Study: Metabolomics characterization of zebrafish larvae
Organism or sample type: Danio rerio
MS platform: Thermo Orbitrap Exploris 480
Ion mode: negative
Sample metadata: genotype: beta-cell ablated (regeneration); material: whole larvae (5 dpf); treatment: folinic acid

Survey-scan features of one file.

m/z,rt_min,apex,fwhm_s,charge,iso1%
492.109,7.29,2.8e6,3,-,-
342.993,7.29,2.4e6,3,-,-
156.982,7.29,1.6e6,5,-,-
361.004,7.29,1.1e6,3,-,-
329.990,7.29,1.1e6,3,-,-
288.120,7.29,1.1e6,5,1,15
383.037,7.29,9.4e5,3,-,-
413.043,7.29,8.0e5,5,-,-
333.049,7.29,7.6e5,4,-,-
352.064,7.29,7.4e5,3,-,-
302.147,7.29,6.9e5,3,-,-
613.140,7.29,6.2e5,3,1,26
269.978,7.30,3.6e6,4,-,-
112.937,7.30,1.1e6,3,-,-
166.975,7.30,6.8e5,4,-,-
319.101,7.32,3.9e7,4,1,1
318.097,7.32,7.2e6,4,-,-
306.077,7.32,4.2e6,4,1,11
187.996,7.32,4.1e6,7,-,-
417.079,7.32,3.4e6,4,-,-
134.049,7.32,3.0e6,5,-,-
234.029,7.32,2.1e6,4,-,-
317.094,7.32,1.3e6,4,-,-
107.067,7.32,1.2e6,4,-,-
530.137,7.32,1.1e6,3,-,-
269.968,7.32,1.1e6,4,-,-
267.072,7.32,7.8e5,7,1,13
416.075,7.32,7.6e5,4,-,-
187.092,7.32,7.5e5,5,-,-
285.114,7.32,6.9e5,4,-,-
152.060,7.33,5.1e7,5,-,-
210.028,7.33,3.2e7,5,1,4
146.046,7.33,2.4e7,5,1,5
308.006,7.33,1.0e7,5,1,6
250.037,7.33,8.0e6,5,-,-
405.983,7.33,6.4e6,5,1,5
244.023,7.33,4.5e6,5,1,7
151.056,7.33,4.2e6,5,-,-
192.018,7.33,2.8e6,5,-,-
229.012,7.33,2.4e6,4,1,6
421.064,7.33,2.3e6,5,1,15
519.041,7.33,2.2e6,5,-,-
565.048,7.33,2.2e6,5,-,-
128.035,7.33,2.0e6,5,-,-
582.092,7.33,1.6e6,6,-,-
503.959,7.33,1.2e6,5,-,-
102.056,7.33,1.1e6,6,-,-
617.017,7.33,1.1e6,3,-,-
150.053,7.33,7.4e5,5,-,-
249.033,7.33,6.3e5,5,-,-
78.959,7.34,9.3e6,9,-,-
145.963,7.34,5.1e6,5,-,-
239.077,7.34,1.1e6,7,1,13
228.082,7.35,1.8e6,8,-,-
225.062,7.35,1.1e6,7,-,-
231.082,7.35,6.5e5,6,-,-
277.033,7.36,1.9e7,6,1,8
320.062,7.36,1.4e7,5,1,12
179.056,7.36,9.3e6,7,1,7
283.053,7.36,7.4e6,6,-,-
222.062,7.36,4.5e6,7,1,9
185.076,7.36,3.2e6,7,-,-
418.028,7.36,2.0e6,5,1,22
89.024,7.36,1.6e6,8,-,-
240.051,7.36,1.2e6,5,-,-
113.024,7.36,1.1e6,6,-,-
119.035,7.36,1.1e6,11,-,-
101.024,7.36,9.4e5,8,-,-
441.041,7.36,9.3e5,9,-,-
307.996,7.36,8.9e5,5,-,-
92.035,7.36,7.5e5,7,-,-
498.089,7.36,6.9e5,5,-,-
302.135,7.37,1.6e8,5,1,0
400.113,7.37,3.2e7,5,-,-
301.131,7.37,3.1e7,5,-,-
284.125,7.37,1.7e7,4,-,-
300.128,7.37,6.6e6,5,-,-
399.110,7.37,5.9e6,5,-,-
513.171,7.37,4.9e6,3,1,7
426.022,7.37,4.7e6,11,1,11
283.121,7.37,3.4e6,4,-,-
198.106,7.37,3.0e6,4,-,-
299.125,7.37,1.3e6,4,-,-
239.131,7.37,1.3e6,5,-,-
398.106,7.37,1.3e6,5,-,-
611.147,7.37,1.3e6,3,-,-
512.168,7.37,1.1e6,3,-,-
161.046,7.37,1.0e6,7,-,-
85.004,7.37,9.0e5,20,-,-
71.014,7.37,8.8e5,6,-,-
605.277,7.37,8.5e5,3,-,-
282.118,7.37,7.5e5,5,-,-
402.116,7.37,6.5e5,5,-,-
96.960,7.39,4.3e7,5,-,-
194.938,7.39,1.1e7,7,-,-
98.956,7.39,1.8e6,6,-,-
96.970,7.40,1.0e8,10,1,0
103.040,7.40,2.8e6,6,-,-
285.963,7.40,9.1e5,5,-,-
620.718,7.41,4.0e6,5,-,-
620.217,7.41,3.0e6,5,-,-
132.030,7.41,2.8e6,5,1,5
619.716,7.41,1.4e6,5,-,-
555.621,7.41,9.0e5,5,-,-
160.062,7.41,7.1e5,4,-,-
485.114,7.41,6.9e5,4,-,-
194.946,7.42,5.5e7,9,1,0
176.936,7.42,2.7e7,9,-,-
292.923,7.42,8.4e6,8,-,-
414.018,7.42,1.2e6,5,-,-
334.066,7.42,8.1e5,5,-,-
88.988,7.42,7.1e5,3,-,-
390.900,7.42,6.8e5,3,-,-
267.058,7.43,6.4e6,4,-,-
365.036,7.43,1.7e6,4,-,-
289.033,7.43,1.0e6,3,-,-
788.128,7.43,1.0e6,3,-,-
334.112,7.43,8.8e5,4,-,-
96.966,7.43,8.0e5,3,-,-
760.078,7.43,7.2e5,3,1,24
96.974,7.43,6.9e5,4,-,-
345.009,7.44,3.5e6,5,-,-
174.947,7.44,2.8e6,9,-,-
357.000,7.44,1.8e6,4,1,6
255.126,7.44,1.3e6,3,-,-
690.152,7.44,1.2e6,4,-,-
254.913,7.44,1.1e6,3,-,-
493.010,7.44,7.1e5,4,-,-
662.102,7.44,6.8e5,4,1,30
560.089,7.44,6.2e5,4,-,-
363.020,7.45,9.0e5,5,-,-
259.022,7.46,6.0e6,5,1,6
265.043,7.46,3.7e6,5,-,-
505.988,7.48,9.4e6,5,1,13
521.007,7.48,1.5e6,5,-,-
312.464,7.48,1.5e6,4,2,25
318.093,7.49,7.8e6,4,-,-
305.069,7.49,7.1e6,4,2,25
637.194,7.49,3.1e6,4,1,4
611.145,7.49,2.9e6,4,1,25
317.592,7.49,2.9e6,5,1,11
284.978,7.49,2.2e6,5,2,25
92.048,7.49,2.1e6,2,-,-
311.581,7.49,2.0e6,5,-,-
88.040,7.49,1.8e6,2,-,-
203.067,7.49,1.6e6,4,1,6
636.191,7.49,1.2e6,4,-,-
263.475,7.49,9.7e5,5,2,25
317.090,7.49,9.2e5,4,-,-
624.169,7.49,8.8e5,4,1,18
184.010,7.49,6.4e5,13,1,14
137.028,7.51,6.5e5,18,-,-
92.048,7.52,4.0e6,4,-,-
103.040,7.52,2.8e6,5,-,-
275.125,7.52,1.7e6,4,1,14
88.040,7.53,6.9e6,5,1,3
167.092,7.54,5.0e6,4,-,-
130.062,7.54,4.9e6,5,1,4
173.093,7.54,2.4e6,5,1,8
482.961,7.54,9.6e5,5,1,10
228.039,7.54,6.9e5,5,1,5
493.984,7.54,6.8e5,4,-,-
140.012,7.58,9.2e5,2,-,-
243.099,7.59,2.4e6,5,1,11
103.040,7.60,2.7e6,31,-,-
140.012,7.61,1.5e6,5,-,-
85.004,7.61,6.2e5,10,-,-
191.020,7.64,1.8e7,15,1,7
118.051,7.64,4.0e6,7,1,4
74.025,7.64,2.5e6,5,1,3
182.111,7.64,2.0e6,5,-,-
316.117,7.64,1.9e6,4,1,12
242.080,7.64,1.5e6,12,1,8
299.101,7.64,1.4e6,4,1,9
197.040,7.64,1.2e6,15,-,-
354.073,7.64,9.7e5,4,1,9
302.101,7.64,6.9e5,4,1,8
145.963,7.66,2.9e6,14,-,-
243.039,7.69,2.1e6,6,1,7
145.062,7.70,2.5e7,6,1,6
152.073,7.70,2.9e6,6,-,-
127.051,7.70,1.8e6,6,1,7
425.081,7.70,7.8e5,5,1,17
214.049,7.71,3.1e6,5,1,6
168.043,7.72,7.6e5,8,1,4
104.035,7.76,3.8e6,5,1,3
276.098,7.78,7.0e5,6,-,-
131.046,7.79,1.5e6,6,1,4
145.963,7.84,2.6e6,27,-,-
732.305,7.85,2.0e6,6,1,9
731.803,7.85,1.2e6,6,1,13
815.839,7.91,2.8e6,6,2,140
815.338,7.91,1.4e6,6,-,-
814.836,7.91,7.4e5,6,-,-
155.002,7.93,9.4e5,67,-,-
198.106,8.22,3.4e6,6,-,-
221.060,8.22,2.3e6,7,1,8
245.097,8.22,1.5e6,8,-,-
141.017,8.22,6.9e5,21,-,-
154.062,8.27,2.0e6,36,-,-
203.056,8.27,1.2e6,22,1,10
103.040,8.39,1.9e6,10,-,-
141.017,8.39,8.6e5,10,-,-
103.040,8.48,1.8e6,4,-,-
96.970,8.60,1.2e6,10,-,-
141.017,8.77,1.2e6,22,-,-
96.970,8.77,8.3e5,7,-,-
103.040,8.79,2.2e6,34,-,-
145.963,8.79,2.1e6,8,-,-
96.970,8.94,8.9e5,13,-,-
141.017,8.97,1.1e6,16,-,-
142.975,9.06,3.0e6,3,-,-
145.963,9.08,3.0e6,18,-,-
158.989,9.14,5.0e6,8,1,4
157.994,9.14,3.0e6,8,-,-
240.952,9.14,1.1e6,7,1,6
143.970,9.14,8.6e5,8,-,-
144.973,9.14,7.0e5,8,-,-
128.960,9.14,6.5e5,5,-,-
352.945,9.15,1.9e7,6,1,8
450.922,9.15,1.4e7,3,1,11
254.968,9.15,7.0e6,7,1,6
548.899,9.15,6.9e6,3,1,14
646.876,9.15,3.9e6,3,1,17
338.929,9.15,3.7e6,6,1,6
436.906,9.15,3.0e6,4,1,10
534.883,9.15,1.9e6,3,1,16
744.853,9.15,1.7e6,3,1,18
335.930,9.15,1.6e6,6,1,7
632.860,9.15,1.2e6,3,1,20
433.907,9.15,9.6e5,3,1,8
842.830,9.15,6.8e5,3,1,18
730.838,9.15,6.3e5,3,1,14
531.884,9.15,6.3e5,3,1,9
156.991,9.17,6.4e7,8,-,-
142.975,9.17,9.0e6,5,-,-
139.976,9.17,5.2e6,5,1,3
142.975,9.27,6.3e6,5,-,-
145.963,9.27,3.2e6,13,-,-
103.040,9.27,1.3e6,3,-,-
141.017,9.31,9.0e5,5,-,-
142.975,9.35,3.6e6,4,-,-
103.040,9.36,1.3e6,9,-,-
238.994,9.40,7.3e5,4,-,-
336.971,9.40,6.3e5,4,1,9
141.017,9.41,8.2e6,4,-,-
403.000,9.46,1.1e6,4,1,11
320.997,9.47,1.6e6,4,1,8
142.020,9.47,9.6e5,3,-,-
238.994,9.47,7.3e5,4,1,9
141.017,9.53,2.5e7,6,1,4
223.020,9.53,7.3e6,3,1,7
305.023,9.53,6.5e6,3,1,9
127.001,9.53,4.9e6,6,1,4
124.002,9.53,4.5e6,4,1,3
387.026,9.53,3.2e6,3,1,10
291.008,9.53,2.2e6,4,1,7
320.997,9.53,1.6e6,4,1,9
373.010,9.53,1.5e6,3,1,8
209.004,9.53,1.5e6,5,1,6
403.000,9.53,1.2e6,3,1,9
469.029,9.53,1.1e6,3,1,14
455.014,9.53,6.8e5,3,1,10
141.017,9.65,4.8e6,4,-,-
103.040,9.94,1.7e6,20,-,-
141.017,9.94,1.5e6,21,-,-
141.017,10.35,9.9e5,11,-,-
141.017,10.57,1.9e6,10,-,-
156.991,10.57,1.1e6,30,1,5
103.040,10.58,3.2e6,5,-,-
96.970,10.58,7.5e5,7,-,-
203.056,10.61,1.3e6,30,1,9
154.062,10.61,1.1e6,20,1,8
145.098,10.62,2.7e6,5,1,7
153.112,10.62,2.2e6,11,-,-
155.002,10.69,1.8e6,98,-,-
195.051,10.74,1.1e6,51,-,-
173.104,10.76,1.4e6,14,1,7
119.035,10.81,7.4e5,18,-,-
172.958,10.93,1.1e6,91,-,-
145.963,10.96,3.5e6,35,-,-
96.970,11.00,6.6e5,9,-,-
103.040,11.11,3.6e6,43,-,-
141.017,11.14,1.6e6,7,-,-
119.035,11.14,7.8e5,29,-,-
96.970,11.14,6.4e5,6,-,-
141.017,11.26,1.6e6,6,-,-
145.963,11.29,3.4e6,3,-,-
141.017,11.42,1.6e6,15,-,-
119.035,11.42,7.8e5,26,1,6
145.963,11.44,3.6e6,12,-,-
103.040,11.52,3.5e6,18,-,-
145.963,11.52,3.2e6,4,-,-
103.040,11.68,3.7e6,7,-,-
145.963,11.68,3.5e6,10,-,-
145.963,11.85,3.4e6,10,-,-
194.906,11.85,1.5e6,80,-,-
119.035,11.86,7.9e5,10,-,-
119.035,11.94,8.5e5,6,-,-
145.963,11.97,3.6e6,7,-,-
145.963,12.07,3.7e6,8,-,-
119.035,12.10,8.2e5,8,1,5
141.017,12.11,1.8e6,15,-,-
103.040,12.18,4.2e6,37,-,-
145.963,12.19,3.5e6,12,-,-
141.017,12.19,2.1e6,17,-,-
119.035,12.19,7.9e5,9,1,5
119.035,12.30,7.4e5,4,1,5
145.963,12.38,2.9e6,4,-,-
145.963,12.49,3.4e6,8,-,-
119.035,12.54,7.4e5,6,-,-
103.040,12.55,3.7e6,32,-,-
217.003,12.57,2.0e6,55,-,-
145.963,12.72,3.1e6,17,-,-
119.035,12.83,7.9e5,18,1,7
145.963,12.87,2.9e6,4,-,-
119.035,12.90,8.0e5,11,-,-
194.906,12.96,1.1e6,26,-,-
145.963,13.18,2.9e6,12,-,-
145.963,13.38,2.3e6,5,-,-
145.963,13.51,2.7e6,6,-,-
145.963,13.59,2.6e6,10,-,-
145.963,13.92,2.5e6,21,-,-
145.963,14.16,2.5e6,12,-,-
145.963,14.27,3.2e6,4,-,-
145.963,14.46,2.4e6,4,-,-
145.963,14.52,3.4e6,12,-,-
145.963,14.86,3.1e6,11,-,-
145.963,14.93,3.1e6,6,-,-
145.963,15.18,3.1e6,16,-,-
145.963,15.43,3.9e6,17,-,-
145.963,15.56,3.2e6,4,-,-
145.963,15.71,3.0e6,9,-,-
145.963,15.77,3.8e6,5,-,-
145.963,15.85,3.9e6,16,-,-
145.963,16.11,3.5e6,4,-,-
145.963,16.22,3.3e6,6,-,-
145.963,16.27,3.8e6,3,-,-
145.963,16.34,3.4e6,11,-,-
145.963,16.60,3.3e6,9,-,-
145.963,16.68,3.8e6,8,-,-
